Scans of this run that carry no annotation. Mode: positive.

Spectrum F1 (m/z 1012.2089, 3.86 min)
strong (>30%): 169.134 197.128 226.081 243.107 280.162 298.175 355.127 426.234 485.233 598.317 644.838 729.409 735.413 735.907 736.909 763.410 764.401 782.915

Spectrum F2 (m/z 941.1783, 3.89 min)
strong (>30%): 169.096 200.103 226.118 268.163 367.235 480.316 566.324 679.417
medium (5-30%): 169.131 197.129 240.179 269.167 422.244 452.320 467.255 567.337 874.815 875.141

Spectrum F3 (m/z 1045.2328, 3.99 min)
strong (>30%): 169.133 197.127 243.109 280.164 298.177 372.153 426.234 485.237 572.331 598.320 644.838 729.402 782.906 783.414 784.939 785.445 862.478 863.484

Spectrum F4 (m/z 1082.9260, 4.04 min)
strong (>30%): 169.132 197.130 228.135 230.113 252.109 282.183 356.194 415.256 426.234 485.236 572.330 711.407 784.942 785.441 839.450 862.479 1043.569 1082.916

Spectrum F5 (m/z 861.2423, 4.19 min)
strong (>30%): 129.101 185.125 226.120 226.156 243.142 323.169 354.179 552.309 663.418 667.390 784.452 812.445
medium (5-30%): 198.124 200.138 261.124 408.220 648.442 744.096

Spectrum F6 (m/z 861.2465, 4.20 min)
strong (>30%): 226.118 243.145 323.169 354.175 711.415 812.439
medium (5-30%): 101.073 115.086 185.126 198.125 227.120 233.126 324.171 438.233 453.244 667.389 744.432 784.453

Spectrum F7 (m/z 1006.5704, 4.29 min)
strong (>30%): 244.128 504.244
medium (5-30%): 147.076 197.130 198.120 227.115 245.132 323.163 327.207 354.173 407.188 453.238 505.245 552.308 784.447 839.491 905.491
weak (<5%): 555.656

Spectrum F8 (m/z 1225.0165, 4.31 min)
strong (>30%): 172.108 200.103 313.188 426.269 1225.027
medium (5-30%): 110.069 381.244 408.262 409.242 448.228 522.323 539.358 784.954 862.479 1143.663 1144.648 1154.624 1218.665

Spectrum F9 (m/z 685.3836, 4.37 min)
strong (>30%): 110.070 116.072 129.100 183.148 339.237 341.145 454.230
medium (5-30%): 185.092 211.142 223.158 226.117 226.154 323.135 326.206 339.199 342.152 365.189 494.238

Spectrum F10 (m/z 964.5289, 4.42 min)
strong (>30%): 169.132 197.126 211.141 215.138 226.118 261.123 339.201 376.188 454.264 507.221 732.337 906.490 907.493
medium (5-30%): 115.088 183.146 328.177 763.399 907.001

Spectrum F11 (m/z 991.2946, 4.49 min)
strong (>30%): 169.132 183.149 197.129 205.117 211.142 230.112 252.111 280.165 325.185 396.223 426.231 448.231 509.310 572.328 721.460 729.406 730.407 862.481

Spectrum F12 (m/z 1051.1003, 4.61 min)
strong (>30%): 116.072 183.148 213.161 279.134 552.314
medium (5-30%): 136.074 185.166 226.116 310.214 311.216 325.185 354.181 453.246 454.253 464.226 553.324 577.308 740.375

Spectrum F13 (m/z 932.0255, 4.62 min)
strong (>30%): 110.069 183.149 211.144 217.135 226.120 226.156 245.127 326.208 484.788 507.223 640.376 753.440 881.533 893.490 932.024
medium (5-30%): 129.103 754.451 893.996

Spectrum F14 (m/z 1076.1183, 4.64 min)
strong (>30%): 215.139
medium (5-30%): 136.077 183.148 185.165 211.144 213.159 216.140 226.119 233.126 261.120 310.213 354.178 378.199 379.215 423.293 453.246 552.310
weak (<5%): 553.321

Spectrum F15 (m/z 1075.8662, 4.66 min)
strong (>30%): 215.139
medium (5-30%): 136.073 183.149 185.166 197.127 211.145 213.160 216.142 226.119 227.101 227.122 310.212 344.195 354.174 378.202 423.295 453.242 552.314

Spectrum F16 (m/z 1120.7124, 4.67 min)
strong (>30%): 183.148 198.124 211.143 226.118 268.166 282.178 340.162 367.233 410.239 437.219 453.243 465.214 473.239 566.330 578.298 1037.544 1038.042
medium (5-30%): 436.255

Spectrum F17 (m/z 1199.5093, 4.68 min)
strong (>30%): 183.150 197.128 211.145 226.119 226.153 280.165 323.170 354.175 367.236 426.240 453.245 572.326 784.946 890.019 1136.118 1136.601 1143.648 1144.650

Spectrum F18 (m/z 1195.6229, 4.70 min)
strong (>30%): 169.095 183.149 211.142 226.119 245.126 268.164 318.145 340.159 367.234 410.239 453.244 465.209 473.237 566.331 578.299 1135.605 1136.109 1136.612

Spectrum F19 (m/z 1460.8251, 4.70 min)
strong (>30%): 185.127 215.138
medium (5-30%): 157.133 226.154 282.181 298.210 323.169 378.207 395.262 905.475 1402.593 1402.783 1402.996 1403.196 1403.571 1414.544 1415.053 1460.830

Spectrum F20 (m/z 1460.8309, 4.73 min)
strong (>30%): 185.128 215.136 323.172 378.200 1402.984
medium (5-30%): 183.148 216.140 226.156 261.123 298.207 354.178 620.375 784.950 905.491 1402.784 1403.204 1407.273 1414.791

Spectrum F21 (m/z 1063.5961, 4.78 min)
strong (>30%): 226.120 345.178 436.253
medium (5-30%): 168.069 183.150 198.123 211.147 323.169 328.147 340.161 346.176 437.262 443.246 470.240 555.309 598.299 697.373 780.425

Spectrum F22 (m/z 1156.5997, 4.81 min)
strong (>30%): 183.147 211.144 226.118 244.165 268.166 410.238 473.239
medium (5-30%): 169.098 215.139 217.133 233.127 245.127 261.123 318.146 340.160 453.245 566.325 889.548

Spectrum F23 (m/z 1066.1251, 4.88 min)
strong (>30%): 169.098 183.150 211.144 217.132 226.118 268.165 318.144 340.161 410.241 473.237
medium (5-30%): 233.126 245.129 312.163 344.194 453.244 578.290 584.802 942.493

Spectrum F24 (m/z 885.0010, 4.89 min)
strong (>30%): 129.103 198.122 199.145 211.146 226.118
medium (5-30%): 171.153 183.145 195.109 197.128 217.135 242.196 244.163 327.166 341.195 410.242 436.255 508.225 749.401

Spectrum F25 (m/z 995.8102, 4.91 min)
strong (>30%): 183.149 226.118 436.254 458.262
medium (5-30%): 115.083 169.132 198.123 199.143 200.142 211.142 227.121 327.164 341.143 437.253 459.265 598.306 697.362 893.517

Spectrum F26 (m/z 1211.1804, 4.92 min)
strong (>30%): 211.143 226.118 323.171 436.256 687.380 687.879
medium (5-30%): 183.148 198.125 226.154 268.164 327.167 339.198 341.174 408.262 437.262 511.289 599.291 688.385

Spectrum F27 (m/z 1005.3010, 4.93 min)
strong (>30%): 183.147 211.143 226.119 323.170 436.257
medium (5-30%): 115.086 129.103 169.133 198.125 199.139 204.084 227.108 309.153 354.176 366.140 511.288 565.317 624.372

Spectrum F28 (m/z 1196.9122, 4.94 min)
strong (>30%): 226.118 345.176 436.255 687.382 687.883
medium (5-30%): 115.086 183.149 198.125 211.143 323.168 327.165 339.198 342.180 511.284 598.306 624.367 688.377 1059.621

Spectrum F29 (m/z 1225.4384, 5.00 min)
strong (>30%): 211.145 226.118 436.256 458.258
medium (5-30%): 183.149 198.124 227.118 323.171 327.165 408.259 438.251 440.246 459.265 487.271 527.317 598.300 893.503 1173.682

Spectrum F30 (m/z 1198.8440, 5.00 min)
strong (>30%): 183.149 211.141 226.117 323.170 436.252 687.381 687.881
medium (5-30%): 198.121 227.121 327.164 469.269 511.287 596.373 598.298 624.372 697.362 1059.631 1060.613

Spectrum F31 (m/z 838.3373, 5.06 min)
strong (>30%): 183.147 198.123 211.143 226.119
medium (5-30%): 115.085 120.079 136.074 169.133 199.103 217.135 226.154 233.126 318.143 323.169 324.227 339.203 340.164 354.173

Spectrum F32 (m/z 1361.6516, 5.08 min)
strong (>30%): 183.150 211.143 226.116 436.256 458.261
medium (5-30%): 227.123 323.172 327.166 367.229 410.241 437.255 453.245 459.262 480.318 624.372 893.498 1059.620 1143.657

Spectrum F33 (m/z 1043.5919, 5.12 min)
strong (>30%): 183.149 211.143 215.138 226.117 323.170 354.175 436.257
medium (5-30%): 198.123 325.185 327.167 339.200 378.201 440.248 470.238 511.288 624.372 640.387 697.372

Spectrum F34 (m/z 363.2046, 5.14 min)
strong (>30%): 237.101
medium (5-30%): 183.071 201.084 219.089 238.102 255.111
weak (<5%): 114.957 205.037 207.051 220.094 220.968 239.104 363.203

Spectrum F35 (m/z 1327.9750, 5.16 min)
strong (>30%): 183.149 211.144 226.118 268.127 286.138 323.171 381.213 399.222 436.251 624.370 1059.621
medium (5-30%): 198.121 226.154 327.167 356.189 507.224 511.289 1060.594

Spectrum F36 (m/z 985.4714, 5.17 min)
strong (>30%): 183.148 211.144 215.139 226.119 323.171
medium (5-30%): 198.123 226.154 327.166 354.178 436.255 470.241 507.224 511.287 598.305 624.368 640.395 640.884 697.375

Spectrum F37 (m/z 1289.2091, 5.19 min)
strong (>30%): 211.145 226.118 410.239 436.253 911.496
medium (5-30%): 183.149 215.137 268.170 282.179 318.143 367.234 473.243 511.288 566.336 567.336 578.296 788.444 1059.608

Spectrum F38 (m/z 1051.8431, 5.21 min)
strong (>30%): 183.148 203.120 211.143 226.118 436.255
medium (5-30%): 129.103 155.118 169.135 197.127 198.123 215.140 323.172 327.168 354.176 453.247 511.286 598.303 624.371

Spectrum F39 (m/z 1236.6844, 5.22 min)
strong (>30%): 226.118 341.180
medium (5-30%): 211.141 268.130 286.140 309.153 323.173 324.162 342.183 371.224 381.216 399.221 436.254 533.305 887.483 905.478 1059.627 1060.615

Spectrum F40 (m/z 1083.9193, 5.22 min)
strong (>30%): 183.148 198.123 211.145 215.137 226.119 268.129 286.139 323.171 381.215 436.254 624.369
medium (5-30%): 327.165 339.203 399.219 453.245 511.290 598.300 697.376

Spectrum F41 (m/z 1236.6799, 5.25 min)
strong (>30%): 226.118 286.137 341.183
medium (5-30%): 159.092 183.150 198.126 211.145 268.132 323.177 327.170 342.188 399.225 436.257 511.290 788.402 887.481 905.489 1059.631

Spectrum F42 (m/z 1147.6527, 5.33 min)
strong (>30%): 169.131 203.119 211.144 226.118 436.253
medium (5-30%): 115.087 183.150 205.123 215.135 354.181 388.169 408.216 426.229 511.290 534.304 566.324 624.382 697.373

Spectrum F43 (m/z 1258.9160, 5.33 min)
strong (>30%): 183.148 211.143 226.119
medium (5-30%): 101.073 169.135 197.125 198.121 226.156 323.171 340.174 367.231 410.240 436.252 480.314 566.327 578.314 598.298 624.374

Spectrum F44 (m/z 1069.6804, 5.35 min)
strong (>30%): 183.148 211.144 226.119 436.253
medium (5-30%): 110.073 169.132 197.128 226.153 323.169 339.200 340.164 354.182 408.262 453.246 511.284 598.309 624.370 905.488

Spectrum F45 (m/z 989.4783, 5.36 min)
strong (>30%): 169.133 183.148 211.142 226.117 323.171 640.380
medium (5-30%): 101.067 110.073 115.087 205.116 325.189 327.166 339.196 354.178 396.223 436.253 624.375 697.376

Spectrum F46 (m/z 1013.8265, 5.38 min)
strong (>30%): 183.149 198.124 211.146 226.116 436.251
medium (5-30%): 217.135 226.161 227.119 245.128 327.163 340.177 453.242 460.219 572.326 606.360 624.369 677.394 889.550

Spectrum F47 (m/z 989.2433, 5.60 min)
strong (>30%): 183.147 211.143 226.119 436.253
medium (5-30%): 169.132 197.128 198.125 245.127 251.147 327.162 354.186 453.247 493.285 511.293 598.309 640.390 641.387 906.478

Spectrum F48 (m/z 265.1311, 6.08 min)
strong (>30%): 229.111 247.122 265.132
medium (5-30%): 211.101 248.123
weak (<5%): 137.028 137.067 141.026 151.136 160.918 164.869 165.006 165.040 183.112 200.175 212.100 230.119 255.758

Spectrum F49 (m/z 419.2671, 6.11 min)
strong (>30%): 247.121 265.132
medium (5-30%): 211.101 229.109 266.136 283.141
weak (<5%): 248.123 419.264

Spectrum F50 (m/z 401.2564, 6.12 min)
strong (>30%): 247.121 265.131
medium (5-30%): 211.100 229.109 248.122 249.153 266.133 283.142
weak (<5%): 212.105 230.117 247.086 249.125 267.136 309.175

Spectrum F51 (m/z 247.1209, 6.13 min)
strong (>30%): 247.120
medium (5-30%): 117.077 118.925 161.011 161.029 164.987 167.021 172.025 183.066 203.063 211.099 217.081 229.114

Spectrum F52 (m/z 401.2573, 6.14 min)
strong (>30%): 247.122 265.133
medium (5-30%): 211.096 229.114 249.154 266.137 283.138
weak (<5%): 123.104 195.121 211.150 212.100 248.121 250.980 263.714 284.150 347.950 382.196 382.985

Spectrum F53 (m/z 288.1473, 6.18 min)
strong (>30%): 247.121 265.132
medium (5-30%): 126.083 136.935 171.113 211.101 229.110 230.114 243.065 281.102 283.152
weak (<5%): 77.009 135.005 144.994 157.017 199.086 231.119 247.173

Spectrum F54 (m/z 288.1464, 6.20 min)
strong (>30%): 247.123 265.131
medium (5-30%): 112.997 161.011 178.998 184.075 185.052 188.919 211.097 211.125 219.019 221.048 229.107 243.072 248.120 266.138 269.128 283.141

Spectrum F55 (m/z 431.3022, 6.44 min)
strong (>30%): 131.001 149.011 167.023 223.049 275.153 293.161 331.179 349.189
medium (5-30%): 95.086 112.028 203.110 224.052 239.131 257.143 257.211 276.158 294.195 294.696

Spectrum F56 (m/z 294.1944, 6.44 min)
strong (>30%): 149.011 167.022 275.152
medium (5-30%): 95.086 112.991 131.001 223.051 239.133 257.142 258.147 276.156
weak (<5%): 109.107 112.029 121.086 131.046 162.035 175.060 219.207

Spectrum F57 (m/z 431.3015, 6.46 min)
strong (>30%): 149.011 167.023 203.109 223.048 257.140 275.152 293.162 331.180 349.191
medium (5-30%): 109.126 112.026 131.001 183.171 239.130 257.213 276.160 294.198 313.167

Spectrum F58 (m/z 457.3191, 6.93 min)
strong (>30%): 275.153 293.164
medium (5-30%): 239.131 257.142 276.157 277.186 294.167 311.174
weak (<5%): 258.147

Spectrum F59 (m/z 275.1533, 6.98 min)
strong (>30%): 257.141 275.154
medium (5-30%): 239.131 240.134 258.148
weak (<5%): 84.964 128.006 128.987 133.021 147.000 174.070 223.080 241.160 243.126 249.036 259.176 260.171 271.112

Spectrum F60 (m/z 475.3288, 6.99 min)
strong (>30%): 275.153 293.163
medium (5-30%): 239.131 257.141 258.143 276.156 277.155 311.178
weak (<5%): 294.171 439.299 475.322

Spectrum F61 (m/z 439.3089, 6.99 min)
strong (>30%): 239.130 275.152 293.163
medium (5-30%): 240.135 257.142 276.156 311.174
weak (<5%): 146.980 154.937 165.040 258.144 277.160 294.169

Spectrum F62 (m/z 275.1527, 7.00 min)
strong (>30%): 257.141 275.153
medium (5-30%): 239.133 240.134 258.146
weak (<5%): 115.005 120.983 131.001 141.018 146.998 155.032 161.079 168.985 175.062 203.061 212.232 235.133 241.125

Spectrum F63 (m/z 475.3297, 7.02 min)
strong (>30%): 275.153 293.164
medium (5-30%): 239.132 257.146 276.154 311.177
weak (<5%): 275.201 294.167 295.155 309.132 439.303 457.320 459.321

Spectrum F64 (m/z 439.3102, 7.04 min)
strong (>30%): 257.141 275.153 293.163
medium (5-30%): 109.099 239.132 258.153 276.153 294.168 311.171
weak (<5%): 109.063 183.178 213.052 217.088 233.073 240.143 251.071 255.034 272.925

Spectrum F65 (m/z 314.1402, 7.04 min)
strong (>30%): 275.151 293.163
medium (5-30%): 97.067 239.132 257.144 276.155 309.132
weak (<5%): 105.036 123.008 134.996 136.118 160.013 167.019 178.978 205.097 258.145 277.186 294.160

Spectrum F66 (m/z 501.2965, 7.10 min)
strong (>30%): 341.307 461.263
medium (5-30%): 112.027 120.971 145.995 195.002 217.128 223.048 233.068 303.189 321.201 322.223 324.199 381.301 443.251 444.258
weak (<5%): 227.125 462.270

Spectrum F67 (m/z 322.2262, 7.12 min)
strong (>30%): 112.027 131.000 149.011 167.022 223.049 285.175 303.185
medium (5-30%): 95.084 109.100 118.999 121.040 185.031 224.053 267.162 268.170 286.180 304.184 305.189

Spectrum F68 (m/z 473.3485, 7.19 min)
strong (>30%): 131.002 149.011 167.021 217.127 223.049 303.183 322.225 359.214
medium (5-30%): 112.025 185.030 267.162 285.170 286.175 304.186 321.193 322.727 323.228 377.221

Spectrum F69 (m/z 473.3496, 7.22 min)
strong (>30%): 149.012 167.023 217.126 223.049 285.173 303.185 322.225 359.210 377.222
medium (5-30%): 112.027 131.002 211.204 267.162 285.241 304.188 321.201 322.724 360.215

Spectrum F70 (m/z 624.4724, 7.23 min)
strong (>30%): 325.235 622.029
medium (5-30%): 217.127 322.226 322.728 326.238 359.209 540.005
weak (<5%): 223.051 303.184 323.227 377.219 477.990

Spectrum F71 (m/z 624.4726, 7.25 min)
strong (>30%): 325.235 622.029
medium (5-30%): 322.226 540.009
weak (<5%): 217.129 303.184 322.728 326.238 359.214 393.969 413.971 415.970 455.982 475.991 477.986 558.016

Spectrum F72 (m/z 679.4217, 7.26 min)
strong (>30%): 303.184 341.199 359.213
medium (5-30%): 184.074 267.168 285.176 304.190 321.194 326.232 360.214 375.248 377.175 377.222 378.173 378.217 395.183 569.409 643.456

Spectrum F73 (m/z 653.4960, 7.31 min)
strong (>30%): 325.234 351.250
medium (5-30%): 194.113 326.237 352.257
weak (<5%): 217.123 230.136 285.251 294.191 303.189 322.729 329.199 335.242 335.731 353.270 367.211

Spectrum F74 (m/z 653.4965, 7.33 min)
strong (>30%): 325.235 351.251
medium (5-30%): 326.237 352.253 353.256
weak (<5%): 217.126 329.209 330.201 335.232 349.237

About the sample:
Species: Homo sapiens
Acquired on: maXis
Study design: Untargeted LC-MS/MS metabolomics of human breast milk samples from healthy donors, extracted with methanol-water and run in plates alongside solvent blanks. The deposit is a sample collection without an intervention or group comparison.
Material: breast milk
Clinical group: healthy
Extract: methanol-water (4:1)
Method: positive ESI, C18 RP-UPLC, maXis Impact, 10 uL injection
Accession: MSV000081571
